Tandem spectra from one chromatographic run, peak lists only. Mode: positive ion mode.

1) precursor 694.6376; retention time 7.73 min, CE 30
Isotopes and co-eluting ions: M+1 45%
[{155.9980, 100%},{209.0657, 90%},{147.0539, 89%},{71.0892, 76%}]

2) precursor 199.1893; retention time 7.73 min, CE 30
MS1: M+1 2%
[{199.1895, 100%},{74.0967, 1%},{83.0856, 1%}]

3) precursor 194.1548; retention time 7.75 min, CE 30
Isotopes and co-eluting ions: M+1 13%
[{194.1546, 100%},{135.0444, 3%},{98.0605, 1%}]

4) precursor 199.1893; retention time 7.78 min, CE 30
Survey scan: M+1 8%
[{199.1894, 100%},{74.0966, 1%}]

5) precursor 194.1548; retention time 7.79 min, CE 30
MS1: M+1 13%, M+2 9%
[{194.1546, 100%},{135.0444, 3%},{98.0605, 1%}]

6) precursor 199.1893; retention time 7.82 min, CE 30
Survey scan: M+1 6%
[{199.1894, 100%},{74.0966, 1%},{83.0858, 1%}]

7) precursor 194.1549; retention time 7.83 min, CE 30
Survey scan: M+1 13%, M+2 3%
[{194.1546, 100%},{135.0443, 3%},{98.0600, 1%}]

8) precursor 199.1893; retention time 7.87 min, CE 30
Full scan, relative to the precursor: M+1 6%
[{199.1894, 100%},{74.0966, 1%}]

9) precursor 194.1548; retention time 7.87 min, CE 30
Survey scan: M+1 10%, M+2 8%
[{194.1546, 100%},{135.0444, 4%},{98.0601, 1%}]

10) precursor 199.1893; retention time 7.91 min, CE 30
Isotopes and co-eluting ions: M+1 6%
[{199.1894, 100%},{74.0966, 1%},{100.0760, 1%},{83.0858, 1%},{111.1176, 1%}]

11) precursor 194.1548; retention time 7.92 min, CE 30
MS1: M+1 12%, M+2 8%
[{194.1546, 100%},{135.0446, 3%},{98.0604, 1%}]

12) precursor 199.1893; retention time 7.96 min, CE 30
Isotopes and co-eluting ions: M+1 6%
[{199.1895, 100%},{74.0967, 1%}]

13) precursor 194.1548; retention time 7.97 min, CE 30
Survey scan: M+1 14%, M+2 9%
[{194.1546, 100%},{135.0444, 3%},{98.0602, 1%}]

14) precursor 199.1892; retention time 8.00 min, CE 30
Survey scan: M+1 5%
[{199.1894, 100%},{74.0966, 1%},{100.0758, 1%}]

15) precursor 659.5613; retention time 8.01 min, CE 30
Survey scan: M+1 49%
[{659.5595, 100%},{73.2816, 2%},{73.2856, 2%},{202.5282, 2%},{265.3671, 2%},{353.2156, 2%},{176.6018, 2%},{80.7190, 1%},{130.2134, 1%},{86.1490, 1%},{184.3562, 1%}]

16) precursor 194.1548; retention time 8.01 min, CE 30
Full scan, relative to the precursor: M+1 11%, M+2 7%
[{194.1547, 100%},{135.0446, 3%},{98.0602, 1%}]

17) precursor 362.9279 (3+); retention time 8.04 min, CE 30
[{90.9770, 100%},{158.9647, 83%},{226.9525, 55%},{1040.4282, 2%},{80.9479, 2%},{138.2527, 2%},{215.0198, 2%},{117.3483, 2%},{546.4203, 2%}]

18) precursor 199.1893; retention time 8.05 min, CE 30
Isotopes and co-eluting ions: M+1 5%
[{199.1895, 100%},{74.0966, 1%},{83.0858, 1%}]

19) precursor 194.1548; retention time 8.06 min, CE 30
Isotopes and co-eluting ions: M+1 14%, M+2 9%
[{194.1547, 100%},{135.0446, 4%},{98.0604, 1%}]

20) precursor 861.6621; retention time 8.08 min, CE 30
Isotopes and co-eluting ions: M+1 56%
[{861.6613, 100%},{465.2855, 3%},{467.2988, 1%},{421.0068, 1%},{78.8801, 1%}]

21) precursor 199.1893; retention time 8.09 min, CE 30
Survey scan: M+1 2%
[{199.1894, 100%},{74.0968, 1%},{83.0857, 1%}]

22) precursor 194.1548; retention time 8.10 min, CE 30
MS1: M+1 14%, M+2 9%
[{194.1546, 100%},{135.0446, 3%},{98.0601, 1%}]

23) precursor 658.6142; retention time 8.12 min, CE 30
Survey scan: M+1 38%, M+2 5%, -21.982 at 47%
[{658.6129, 100%},{601.6400, 2%},{372.6263, 2%},{109.7120, 2%},{83.3025, 2%}]

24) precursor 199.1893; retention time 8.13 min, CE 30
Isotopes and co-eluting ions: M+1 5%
[{199.1894, 100%},{74.0966, 1%}]

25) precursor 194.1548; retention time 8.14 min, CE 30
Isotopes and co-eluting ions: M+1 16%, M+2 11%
[{194.1547, 100%},{135.0448, 3%},{98.0602, 1%},{84.0446, 1%}]

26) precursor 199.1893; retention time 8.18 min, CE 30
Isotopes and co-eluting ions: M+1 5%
[{199.1895, 100%},{74.0966, 1%},{83.0858, 1%}]

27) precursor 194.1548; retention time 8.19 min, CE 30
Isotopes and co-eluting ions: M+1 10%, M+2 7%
[{194.1546, 100%},{135.0446, 3%},{98.0602, 1%}]

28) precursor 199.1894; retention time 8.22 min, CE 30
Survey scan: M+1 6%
[{199.1894, 100%},{74.0968, 1%}]

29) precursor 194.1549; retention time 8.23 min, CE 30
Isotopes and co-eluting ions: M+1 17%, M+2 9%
[{194.1547, 100%},{135.0446, 3%},{98.0602, 1%}]

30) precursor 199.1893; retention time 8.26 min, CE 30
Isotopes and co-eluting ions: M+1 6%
[{199.1894, 100%},{74.0967, 1%},{84.0892, 1%}]

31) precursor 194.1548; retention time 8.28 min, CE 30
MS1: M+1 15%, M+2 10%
[{194.1547, 100%},{135.0443, 3%}]

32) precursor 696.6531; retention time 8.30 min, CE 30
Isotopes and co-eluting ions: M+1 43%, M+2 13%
[{202.5325, 100%},{150.7735, 96%},{130.3056, 84%},{243.3100, 83%},{198.0285, 76%},{217.4329, 73%},{139.0073, 72%},{86.8004, 70%},{202.0221, 68%},{75.6715, 63%}]

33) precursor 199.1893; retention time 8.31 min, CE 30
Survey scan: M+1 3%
[{199.1894, 100%},{74.0967, 1%}]

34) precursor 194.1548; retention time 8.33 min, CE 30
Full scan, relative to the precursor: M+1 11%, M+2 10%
[{194.1547, 100%},{135.0445, 4%},{98.0603, 1%}]

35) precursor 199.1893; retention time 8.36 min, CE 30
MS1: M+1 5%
[{199.1895, 100%},{74.0967, 1%},{83.0857, 1%}]

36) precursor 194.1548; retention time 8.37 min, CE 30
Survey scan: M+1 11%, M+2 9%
[{194.1547, 100%},{135.0446, 3%},{98.0603, 1%}]

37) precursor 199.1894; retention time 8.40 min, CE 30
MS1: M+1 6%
[{199.1895, 100%},{74.0967, 1%},{83.0858, 1%}]

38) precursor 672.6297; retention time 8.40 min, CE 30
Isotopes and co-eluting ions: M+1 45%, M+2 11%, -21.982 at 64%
[{672.6293, 100%},{222.9260, 1%},{73.0514, 1%}]

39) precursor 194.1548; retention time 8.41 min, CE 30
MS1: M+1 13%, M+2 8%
[{194.1547, 100%},{135.0446, 3%},{98.0603, 1%}]

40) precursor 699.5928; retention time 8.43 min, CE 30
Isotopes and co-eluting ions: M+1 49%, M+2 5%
[{699.5924, 100%},{77.7293, 2%},{77.7340, 2%},{202.5204, 1%},{689.6987, 1%},{202.7834, 1%}]

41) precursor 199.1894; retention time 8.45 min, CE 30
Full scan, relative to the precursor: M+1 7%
[{199.1895, 100%},{74.0966, 1%},{83.0856, 1%}]

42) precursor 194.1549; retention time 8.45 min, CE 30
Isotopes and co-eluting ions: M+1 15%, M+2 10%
[{194.1548, 100%},{135.0445, 3%},{98.0602, 1%}]

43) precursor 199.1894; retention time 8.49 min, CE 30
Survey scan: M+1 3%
[{199.1894, 100%},{74.0965, 1%},{83.0858, 1%}]

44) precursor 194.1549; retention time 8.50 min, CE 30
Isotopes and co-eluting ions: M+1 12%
[{194.1547, 100%},{135.0445, 3%},{98.0604, 1%}]

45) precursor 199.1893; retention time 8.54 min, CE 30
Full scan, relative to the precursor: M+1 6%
[{199.1894, 100%},{74.0967, 1%},{83.0858, 1%}]

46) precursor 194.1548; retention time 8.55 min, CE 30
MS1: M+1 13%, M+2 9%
[{194.1546, 100%},{135.0445, 3%},{98.0603, 1%}]

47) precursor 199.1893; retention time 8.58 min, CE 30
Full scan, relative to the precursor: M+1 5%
[{199.1894, 100%},{74.0965, 1%},{83.0856, 1%},{84.0892, 1%}]

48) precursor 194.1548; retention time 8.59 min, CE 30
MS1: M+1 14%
[{194.1546, 100%},{135.0447, 3%},{98.0600, 1%}]

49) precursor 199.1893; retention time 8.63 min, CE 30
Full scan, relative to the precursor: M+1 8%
[{199.1894, 100%},{74.0966, 1%}]

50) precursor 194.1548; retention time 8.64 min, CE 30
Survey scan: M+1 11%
[{194.1546, 100%},{135.0445, 3%},{98.0602, 1%}]

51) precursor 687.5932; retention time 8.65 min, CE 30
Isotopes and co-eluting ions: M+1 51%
[{687.5926, 100%},{84.9311, 1%},{173.0096, 1%}]

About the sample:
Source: Homo sapiens
Acquired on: Thermo Q Exactive Plus Orbitrap
Sample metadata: method: CSH, positive mode; time: time point 8; material: jejunum lumen supernatant; factor: Time point 8
Dataset: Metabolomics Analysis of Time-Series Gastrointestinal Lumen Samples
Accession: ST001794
